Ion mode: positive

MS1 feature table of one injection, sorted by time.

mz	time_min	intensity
518.478	15.61	1.5e1
511.520	15.61	1.4e1
691.720	15.61	1.3e1
629.608	15.61	1.2e1
582.601	15.62	4.6e1
100.016	15.62	3.8e1
674.672	15.62	2.6e1
549.531	15.62	2.2e1
647.644	15.62	1.7e1
622.628	15.63	4.8e1
522.508	15.63	4.2e1
634.646	15.63	3.9e1
588.554	15.63	3.5e1
284.926	15.63	3.3e1
644.625	15.63	2.5e1
928.237	15.63	1.2e1
450.419	15.63	1.0e1
630.603	15.64	3.7e1
498.513	15.64	2.9e1
639.651	15.64	2.3e1
702.685	15.64	2.2e1
639.161	15.64	1.6e1
337.280	15.64	1.4e1
650.659	15.64	3.2e1
245.882	15.64	2.3e1
537.525	15.64	2.1e1
927.279	15.64	2.1e1
532.491	15.64	1.7e1
495.475	15.64	1.0e1
618.610	15.65	4.8e1
223.999	15.65	4.2e1
593.590	15.65	3.1e1
633.616	15.65	2.4e1
688.698	15.65	2.4e1
666.688	15.65	2.3e1
520.489	15.65	2.2e1
584.517	15.65	1.7e1
182.195	15.65	1.6e1
632.611	15.66	3.6e1
609.634	15.66	3.2e1
